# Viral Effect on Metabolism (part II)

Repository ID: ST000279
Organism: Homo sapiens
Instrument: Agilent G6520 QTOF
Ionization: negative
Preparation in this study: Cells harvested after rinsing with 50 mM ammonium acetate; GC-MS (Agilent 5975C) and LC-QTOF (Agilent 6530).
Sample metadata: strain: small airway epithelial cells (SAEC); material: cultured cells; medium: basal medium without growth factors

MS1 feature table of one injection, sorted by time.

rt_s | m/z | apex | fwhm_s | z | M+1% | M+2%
1619 | 516.302 | 1.3e3 | 35 | - | - | -
1619 | 257.235 | 1.2e3 | 5 | - | - | -
1619 | 299.212 | 1.1e3 | 10 | - | - | -
1620 | 644.959 | 3.3e3 | 11 | - | - | -
1620 | 603.347 | 1.5e3 | 50 | - | - | -
1620 | 492.322 | 1.4e3 | 35 | - | - | -
1620 | 307.016 | 1.2e3 | 5 | - | - | -
1620 | 623.361 | 1.2e3 | 16 | - | - | -
1620 | 375.188 | 1.1e3 | 32 | - | - | -
1621 | 291.102 | 2.5e3 | 191 | - | - | -
1621 | 563.355 | 1.8e3 | 38 | - | - | -
1621 | 488.292 | 1.6e3 | 38 | - | - | -
1621 | 176.930 | 1.6e3 | 32 | - | - | -
1621 | 451.311 | 1.5e3 | 35 | - | - | -
1621 | 437.271 | 1.4e3 | 12 | - | - | -
1621 | 268.155 | 1.4e3 | 54 | - | - | -
1621 | 439.113 | 1.4e3 | 15 | - | - | -
1621 | 217.103 | 1.4e3 | 46 | - | - | -
1621 | 574.311 | 1.4e3 | 62 | - | - | -
1622 | 414.253 | 3.2e3 | 134 | - | - | -
1622 | 220.066 | 2.8e3 | 54 | - | - | -
1622 | 415.279 | 2.1e3 | 32 | - | - | -
1622 | 287.225 | 1.8e3 | 15 | - | - | -
1622 | 235.111 | 1.5e3 | 45 | - | - | -
1622 | 168.969 | 1.4e3 | 24 | - | - | -
1622 | 590.341 | 1.2e3 | 29 | - | - | -
1622 | 397.139 | 1.2e3 | 6 | - | - | -
1622 | 289.120 | 1.2e3 | 30 | - | - | -
1622 | 465.281 | 1.2e3 | 15 | - | - | -
1622 | 514.297 | 1.2e3 | 36 | - | - | -
1623 | 192.070 | 2.6e3 | 142 | - | - | -
1623 | 580.962 | 1.3e3 | 14 | - | - | -
1623 | 256.961 | 1.1e3 | 97 | - | - | -
1624 | 253.218 | 2.4e3 | 45 | - | - | -
1624 | 311.170 | 1.9e3 | 16 | - | - | -
1624 | 474.276 | 1.9e3 | 4 | - | - | -
1624 | 511.289 | 1.6e3 | 5 | - | - | -
1624 | 303.225 | 1.2e3 | 12 | - | - | -
1624 | 491.289 | 1.2e3 | 20 | - | - | -
1625 | 344.997 | 2.4e3 | 20 | - | - | -
1625 | 297.155 | 2.2e3 | 11 | - | - | -
1625 | 325.186 | 2.0e3 | 14 | - | - | -
1625 | 428.266 | 1.4e3 | 80 | - | - | -
1625 | 539.309 | 1.1e3 | 23 | - | - | -
1626 | 241.218 | 2.3e3 | 74 | - | - | -
1626 | 307.010 | 1.6e3 | 6 | - | - | -
1626 | 269.248 | 1.4e3 | 15 | - | - | -
1626 | 517.285 | 1.4e3 | 28 | - | - | -
1627 | 249.977 | 3.0e3 | 20 | - | - | -
1627 | 383.122 | 1.8e3 | 73 | - | - | -
1627 | 444.257 | 1.2e3 | 20 | - | - | -
1628 | 286.049 | 2.4e3 | 76 | - | - | -
1628 | 624.401 | 2.0e3 | 47 | - | - | -
1628 | 625.400 | 2.0e3 | 15 | - | - | -
1628 | 445.286 | 1.9e3 | 8 | - | - | -
1628 | 341.029 | 1.3e3 | 9 | - | - | -
1629 | 503.288 | 1.3e3 | 7 | - | - | -
1629 | 652.382 | 1.1e3 | 44 | - | - | -
1630 | 450.309 | 2.6e3 | 34 | - | - | -
1630 | 419.262 | 1.8e3 | 8 | - | - | -
1630 | 117.000 | 1.8e3 | 233 | - | - | -
1630 | 470.255 | 1.4e3 | 60 | - | - | -
1631 | 262.076 | 2.6e3 | 54 | - | - | -
1631 | 334.145 | 2.0e3 | 54 | - | - | -
1631 | 430.248 | 1.2e3 | 23 | - | - | -
1631 | 471.277 | 1.2e3 | 13 | - | - | -
1631 | 234.051 | 1.2e3 | 27 | - | - | -
1632 | 511.285 | 1.4e3 | 7 | - | - | -
1632 | 276.048 | 1.2e3 | 25 | - | - | -
1632 | 375.193 | 1.1e3 | 36 | - | - | -
1633 | 409.277 | 1.5e3 | 33 | - | - | -
1633 | 490.303 | 1.5e3 | 6 | - | - | -
1633 | 423.095 | 1.2e3 | 33 | - | - | -
1635 | 462.283 | 1.7e3 | 20 | - | - | -
1635 | 429.268 | 1.4e3 | 28 | - | - | -
1635 | 237.090 | 1.3e3 | 14 | - | - | -
1635 | 377.189 | 1.2e3 | 12 | - | - | -
1635 | 289.117 | 1.2e3 | 23 | - | - | -
1636 | 423.098 | 1.3e3 | 28 | - | - | -
1636 | 621.349 | 1.1e3 | 7 | - | - | -
1636 | 492.328 | 1.1e3 | 8 | - | - | -
1636 | 593.328 | 1.1e3 | 10 | - | - | -
1637 | 350.112 | 1.4e3 | 49 | - | - | -
1637 | 623.364 | 1.4e3 | 24 | - | - | -
1637 | 341.034 | 1.2e3 | 6 | - | - | -
1638 | 477.321 | 1.7e3 | 15 | - | - | -
1639 | 490.296 | 1.2e3 | 6 | - | - | -
1639 | 503.297 | 1.1e3 | 6 | - | - | -
1640 | 254.023 | 2.3e3 | 110 | - | - | -
1640 | 361.191 | 1.6e3 | 42 | - | - | -
1640 | 388.134 | 1.4e3 | 31 | - | - | -
1641 | 235.113 | 1.1e3 | 15 | - | - | -
1642 | 419.262 | 1.6e3 | 17 | - | - | -
1642 | 446.271 | 1.5e3 | 15 | - | - | -
1642 | 176.932 | 1.2e3 | 38 | - | - | -
1642 | 566.314 | 1.2e3 | 62 | - | - | -
1642 | 287.104 | 1.2e3 | 16 | - | - | -
1642 | 261.058 | 1.1e3 | 11 | - | - | -
1643 | 352.097 | 1.2e3 | 8 | - | - | -
1644 | 225.076 | 2.0e3 | 35 | - | - | -
